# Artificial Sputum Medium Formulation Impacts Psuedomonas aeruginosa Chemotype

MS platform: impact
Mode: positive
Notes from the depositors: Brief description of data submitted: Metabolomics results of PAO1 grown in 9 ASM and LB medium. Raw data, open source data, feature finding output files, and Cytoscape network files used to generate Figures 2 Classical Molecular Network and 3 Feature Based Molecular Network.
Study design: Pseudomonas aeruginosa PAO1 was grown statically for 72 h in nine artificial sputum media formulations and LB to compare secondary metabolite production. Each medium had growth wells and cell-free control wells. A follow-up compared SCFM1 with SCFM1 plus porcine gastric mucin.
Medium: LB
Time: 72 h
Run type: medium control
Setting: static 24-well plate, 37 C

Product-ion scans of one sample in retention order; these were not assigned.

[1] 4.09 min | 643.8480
70.067, 19; 199.108, 30
213.161, 23; 227.103, 78
229.118, 28; 247.129, 20
342.182, 44; 344.182, 100
345.184, 21; 455.267, 40
456.269, 23; 472.295, 25
583.325, 58; 584.327, 29

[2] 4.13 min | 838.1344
70.069, 8; 245.113, 100
246.118, 17; 296.197, 12
342.179, 14; 453.247, 13
522.272, 9; 583.323, 23
584.331, 21; 635.359, 11
638.360, 13; 653.367, 12
827.437, 11; 828.430, 12

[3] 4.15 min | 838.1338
70.067, 11; 197.128, 10
244.133, 8; 245.112, 100
340.163, 21; 342.180, 10
453.250, 17; 455.268, 15
486.268, 7; 583.324, 39
584.325, 20; 638.352, 17
653.363, 17; 827.427, 20

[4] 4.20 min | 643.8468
70.067, 17; 114.091, 12
120.081, 16; 199.107, 34
213.158, 12; 227.102, 58
229.118, 20; 342.181, 36
344.181, 100; 345.183, 21
427.271, 12; 455.265, 31
583.324, 53; 584.326, 20

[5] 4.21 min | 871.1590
199.111, 11; 227.103, 31
245.113, 14; 344.180, 100
345.184, 22; 453.248, 13
455.264, 16; 583.327, 36
602.799, 24; 603.304, 14
635.352, 10; 638.351, 13
653.363, 28; 654.365, 18

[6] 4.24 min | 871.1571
199.108, 18; 226.120, 11
227.104, 24; 230.161, 13
342.183, 14; 344.182, 100
453.248, 14; 583.323, 44
584.327, 21; 602.801, 27
603.302, 27; 603.798, 19
638.356, 15; 653.365, 23

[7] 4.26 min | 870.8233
183.150, 18; 226.118, 42
227.102, 59; 229.154, 18
245.110, 24; 344.181, 100
345.185, 19; 454.228, 18
583.326, 78; 584.328, 19
602.801, 73; 603.300, 53
603.809, 19; 653.364, 22

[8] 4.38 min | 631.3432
70.067, 14; 155.082, 18
217.126, 11; 229.154, 100
229.177, 10; 244.131, 12
252.135, 16; 262.109, 10
337.223, 14; 361.180, 16
365.221, 18; 400.209, 10
431.185, 11; 609.343, 18

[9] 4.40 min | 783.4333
120.082, 13; 169.135, 19
199.108, 20; 200.141, 28
227.102, 36; 242.150, 28
270.146, 15; 308.197, 20
344.182, 100; 345.187, 16
455.268, 25; 583.323, 47
584.328, 20; 638.353, 24

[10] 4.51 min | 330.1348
84.080, 4; 109.067, 5
120.095, 5; 153.112, 5
166.097, 5; 169.066, 5
200.019, 4; 200.929, 4
228.100, 7; 238.090, 7
272.945, 4; 282.075, 10
284.091, 100; 285.094, 14

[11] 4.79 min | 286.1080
75.027, 3; 110.974, 3
159.189, 3; 175.014, 21
183.173, 7; 184.074, 5
184.113, 5; 185.113, 3
212.107, 17; 240.103, 4
240.231, 11; 268.095, 100
269.100, 19; 284.297, 3

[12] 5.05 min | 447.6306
268.096, 83; 269.101, 18
280.064, 19; 281.067, 5
298.074, 26; 300.092, 3
305.080, 100; 306.084, 6
307.080, 5; 314.086, 90
315.090, 10; 316.088, 6
324.051, 6; 342.066, 9

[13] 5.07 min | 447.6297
242.116, 4; 268.096, 84
269.099, 16; 280.063, 28
298.076, 16; 299.080, 6
305.081, 100; 306.084, 11
314.085, 72; 315.090, 9
316.084, 12; 324.054, 8
342.064, 6; 360.076, 4

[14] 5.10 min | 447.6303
212.106, 5; 242.117, 8
268.097, 100; 269.101, 22
280.065, 25; 298.074, 25
299.079, 7; 305.081, 78
306.081, 8; 314.086, 69
314.116, 5; 315.091, 11
316.086, 9; 324.054, 9

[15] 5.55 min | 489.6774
268.096, 24; 269.100, 7
280.064, 4; 298.076, 5
305.081, 15; 314.085, 14
319.096, 35; 320.101, 4
328.100, 33; 333.111, 100
334.114, 13; 342.117, 71
343.120, 8; 489.679, 11

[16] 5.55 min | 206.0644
83.020, 49; 107.049, 55
115.054, 53; 142.065, 45
143.016, 46; 146.068, 58
153.050, 58; 159.090, 45
184.111, 100

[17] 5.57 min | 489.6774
268.097, 24; 269.100, 5
298.074, 3; 305.081, 15
314.087, 13; 319.095, 29
320.100, 6; 328.102, 23
333.111, 100; 334.114, 13
342.118, 67; 343.121, 7
370.097, 6; 489.678, 11

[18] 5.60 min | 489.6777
268.097, 23; 280.064, 5
298.078, 4; 305.080, 15
314.087, 12; 319.096, 32
320.097, 4; 328.103, 23
333.112, 100; 334.117, 8
342.117, 51; 343.122, 6
370.097, 5; 489.681, 11

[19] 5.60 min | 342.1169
57.071, 6; 85.107, 5
95.085, 6; 159.067, 6
184.208, 13; 186.220, 37
200.199, 7; 202.208, 5
212.106, 7; 240.236, 5
256.047, 5; 268.097, 26
269.102, 11; 340.358, 100

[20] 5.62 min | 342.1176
86.100, 4; 97.100, 4
133.107, 4; 184.204, 14
186.220, 31; 187.228, 9
200.205, 11; 202.218, 6
212.102, 5; 241.234, 4
268.097, 12; 305.112, 4
324.227, 5; 340.358, 100

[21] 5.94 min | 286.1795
146.061, 11; 158.060, 16
159.068, 24; 162.054, 12
172.076, 15; 184.076, 27
185.082, 11; 186.054, 8
198.091, 29; 199.094, 8
212.108, 7; 226.125, 7
240.137, 7; 286.180, 100

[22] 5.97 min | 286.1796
144.045, 15; 158.060, 17
159.067, 33; 160.073, 20
162.055, 22; 172.073, 10
175.062, 11; 184.075, 69
185.083, 14; 186.057, 14
186.090, 9; 198.091, 100
199.096, 14; 286.180, 95

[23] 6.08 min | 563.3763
129.103, 2; 136.047, 2
145.043, 2; 171.033, 2
197.002, 4; 200.964, 2
217.104, 3; 277.109, 2
299.206, 2; 300.900, 3
389.038, 2; 389.448, 3
558.571, 2; 563.378, 100

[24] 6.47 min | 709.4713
105.055, 1; 120.067, 1
149.097, 1; 245.040, 1
275.169, 1; 298.126, 2
386.107, 1; 415.094, 1
433.303, 1; 435.321, 1
480.777, 1; 505.863, 1
648.821, 1; 709.470, 100

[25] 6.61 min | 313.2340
85.101, 4; 88.079, 4
124.001, 4; 159.068, 7
172.075, 4; 172.204, 5
202.088, 6; 211.092, 3
212.108, 5; 216.101, 5
235.165, 4; 268.100, 12
296.202, 4; 313.234, 100

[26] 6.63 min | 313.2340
123.034, 5; 123.086, 7
129.078, 7; 135.116, 6
139.110, 6; 155.101, 5
162.056, 5; 179.106, 8
186.087, 5; 214.018, 5
235.170, 13; 268.098, 22
296.202, 7; 313.235, 100

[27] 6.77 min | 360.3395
83.087, 14; 96.045, 7
97.069, 6; 98.103, 7
125.098, 6; 135.083, 7
135.115, 15; 153.126, 24
184.063, 7; 184.207, 46
186.225, 25; 324.362, 66
325.369, 18; 360.340, 100

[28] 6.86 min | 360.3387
115.041, 4; 131.067, 4
153.130, 7; 171.090, 5
184.204, 17; 185.203, 12
186.221, 15; 218.019, 5
220.181, 9; 232.097, 6
314.949, 5; 324.360, 31
325.370, 16; 360.339, 100

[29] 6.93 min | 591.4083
175.116, 1; 184.077, 1
591.408, 100

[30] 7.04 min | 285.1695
118.997, 25; 121.014, 100
122.015, 9; 122.993, 5
137.008, 43; 138.015, 4
153.005, 17; 163.113, 4
173.061, 6; 175.016, 5
191.040, 4; 203.091, 9
221.101, 4; 268.095, 10

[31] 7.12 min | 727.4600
727.459, 100

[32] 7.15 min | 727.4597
162.993, 1; 184.071, 1
272.062, 1; 350.709, 1
408.307, 1; 416.751, 1
508.295, 1; 641.351, 1
727.461, 100

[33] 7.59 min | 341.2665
84.084, 10; 117.074, 7
149.131, 7; 155.151, 9
160.078, 6; 175.067, 6
185.131, 7; 194.127, 7
206.972, 6; 209.077, 6
223.976, 10; 245.097, 6
282.942, 7; 341.266, 100

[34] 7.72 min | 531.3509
84.045, 3; 117.092, 4
135.121, 4; 137.061, 3
137.140, 6; 153.126, 5
157.086, 3; 171.138, 4
181.085, 4; 184.073, 3
357.154, 3; 363.172, 7
521.240, 3; 531.352, 100

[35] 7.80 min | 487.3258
123.044, 7; 137.061, 5
140.065, 5; 174.013, 7
194.114, 5; 203.066, 5
223.120, 6; 231.139, 5
285.128, 5; 295.146, 5
297.338, 5; 351.168, 5
475.169, 6; 487.324, 100

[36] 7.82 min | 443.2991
131.059, 2; 136.931, 2
140.029, 2; 154.931, 2
167.009, 2; 179.106, 2
204.072, 2; 229.093, 3
260.166, 2; 275.116, 2
285.117, 2; 371.073, 2
371.189, 3; 443.298, 100

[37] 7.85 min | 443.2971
109.066, 4; 136.930, 3
141.042, 4; 175.109, 3
184.071, 3; 251.131, 3
285.107, 3; 311.297, 3
312.298, 2; 328.104, 3
341.096, 2; 371.292, 2
397.296, 6; 443.299, 100

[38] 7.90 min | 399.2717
85.028, 3; 109.098, 3
124.120, 3; 125.001, 4
139.077, 4; 151.151, 4
157.051, 3; 184.072, 3
194.969, 3; 285.109, 3
311.283, 4; 339.345, 4
357.150, 6; 399.271, 100

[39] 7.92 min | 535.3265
124.937, 4; 200.173, 8
251.050, 4; 259.164, 5
299.307, 5; 315.161, 6
363.172, 28; 364.181, 7
409.191, 5; 414.184, 4
419.239, 14; 420.233, 6
497.277, 13; 535.324, 100

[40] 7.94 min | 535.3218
139.006, 5; 140.150, 5
154.130, 4; 181.086, 4
251.042, 5; 255.140, 5
282.279, 6; 308.118, 7
363.173, 11; 364.177, 11
419.232, 10; 475.301, 6
497.279, 13; 535.325, 100

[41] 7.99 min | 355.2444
95.086, 6; 99.094, 4
100.078, 5; 121.101, 6
123.077, 4; 127.075, 5
148.031, 4; 194.051, 7
197.082, 4; 201.005, 4
241.194, 4; 293.221, 5
293.283, 5; 355.245, 100

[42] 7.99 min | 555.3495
169.050, 6; 179.069, 6
211.129, 23; 239.163, 11
307.108, 5; 335.041, 5
356.817, 5; 357.189, 17
358.196, 6; 409.291, 20
410.295, 9; 419.241, 4
537.350, 6; 555.352, 100

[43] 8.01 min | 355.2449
81.032, 5; 113.079, 5
123.120, 6; 124.083, 5
146.141, 9; 151.017, 6
169.099, 5; 243.954, 6
244.129, 5; 297.121, 5
315.119, 5; 323.152, 7
326.258, 5; 355.246, 100

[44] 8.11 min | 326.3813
98.983, 4; 121.014, 9
149.133, 4; 159.066, 5
166.050, 4; 175.015, 5
185.082, 6; 186.220, 14
187.226, 3; 193.124, 3
223.976, 5; 265.006, 4
285.167, 4; 326.378, 100

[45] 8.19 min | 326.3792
58.065, 5; 98.987, 8
113.097, 5; 121.103, 11
123.041, 11; 173.135, 5
175.036, 6; 186.221, 16
187.225, 5; 222.956, 6
223.975, 8; 291.154, 5
299.100, 5; 326.378, 100

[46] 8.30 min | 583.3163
131.078, 10; 149.062, 10
162.947, 7; 171.101, 7
177.167, 6; 223.094, 14
322.179, 7; 345.153, 19
370.164, 7; 525.896, 22
526.891, 8; 544.904, 9
581.367, 8; 583.318, 100

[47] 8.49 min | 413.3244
83.086, 5; 91.053, 5
99.083, 6; 105.018, 5
157.147, 5; 189.096, 5
209.075, 7; 225.138, 5
281.155, 5; 300.201, 5
320.260, 7; 411.296, 7
411.350, 6; 413.325, 100

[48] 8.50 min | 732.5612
81.072, 4; 95.087, 6
109.100, 7; 135.115, 6
149.134, 5; 184.075, 24
239.240, 8; 282.277, 9
322.318, 4; 589.519, 5
590.529, 7; 591.536, 100
592.536, 32; 593.537, 8

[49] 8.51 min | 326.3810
141.067, 4; 147.001, 4
175.012, 7; 182.964, 4
184.207, 6; 185.206, 5
186.223, 25; 187.223, 6
196.969, 6; 204.092, 4
219.085, 4; 229.217, 4
284.297, 5; 326.378, 100

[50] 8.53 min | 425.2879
85.100, 4; 95.084, 4
117.069, 5; 125.045, 4
150.046, 4; 167.105, 5
184.073, 10; 186.090, 4
189.018, 6; 251.050, 5
287.208, 4; 315.170, 5
350.252, 5; 425.288, 100

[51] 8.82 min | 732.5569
137.136, 4; 184.073, 32
239.234, 8; 282.283, 9
283.283, 5; 311.147, 5
313.270, 5; 322.310, 7
353.308, 4; 487.241, 7
591.535, 100; 592.540, 53
593.546, 8; 618.021, 5

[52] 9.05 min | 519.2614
60.060, 5; 131.073, 4
195.142, 4; 207.099, 4
221.154, 4; 243.100, 4
271.112, 4; 292.136, 4
297.129, 6; 317.174, 4
330.171, 4; 364.180, 6
517.248, 5; 519.260, 100

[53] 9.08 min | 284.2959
71.050, 7; 85.098, 7
88.078, 7; 99.079, 7
117.114, 10; 119.085, 7
130.119, 6; 154.127, 7
167.003, 7; 174.052, 7
186.056, 11; 190.169, 7
225.112, 6; 284.295, 100

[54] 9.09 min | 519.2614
104.070, 3; 153.091, 4
176.104, 4; 196.106, 6
234.963, 3; 241.062, 4
244.878, 4; 259.091, 4
309.115, 4; 363.170, 5
364.176, 5; 507.355, 5
517.431, 5; 519.262, 100

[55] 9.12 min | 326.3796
85.101, 4; 98.983, 5
125.067, 6; 153.005, 5
165.094, 4; 175.017, 4
184.892, 5; 186.220, 32
223.978, 7; 267.114, 4
284.292, 39; 285.294, 11
310.315, 6; 326.378, 100

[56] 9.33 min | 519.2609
85.063, 3; 85.104, 5
123.042, 3; 147.125, 6
148.079, 3; 169.087, 3
175.025, 3; 193.091, 3
235.035, 3; 307.114, 3
351.146, 5; 387.240, 4
517.439, 8; 519.261, 100

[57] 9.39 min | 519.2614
167.029, 3; 184.072, 2
197.071, 3; 223.172, 3
229.133, 3; 235.097, 3
236.144, 3; 249.111, 2
257.135, 2; 285.288, 3
335.213, 2; 420.239, 3
459.369, 2; 519.260, 100

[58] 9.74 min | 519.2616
107.083, 1; 114.030, 1
124.085, 1; 136.837, 3
154.986, 1; 165.051, 1
243.123, 2; 280.194, 1
307.110, 2; 308.118, 1
363.165, 1; 517.346, 2
517.414, 1; 519.259, 100

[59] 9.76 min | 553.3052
236.128, 4; 251.045, 3
307.109, 5; 308.111, 3
363.174, 13; 364.175, 4
381.264, 4; 391.280, 5
419.234, 6; 420.239, 4
475.294, 3; 550.629, 6
551.630, 26; 553.304, 100

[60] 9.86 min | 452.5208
104.068, 1; 123.051, 2
139.074, 1; 157.126, 1
172.206, 1; 184.204, 4
231.101, 1; 301.145, 3
310.350, 6; 311.350, 1
312.364, 7; 413.268, 10
414.273, 2; 452.520, 100
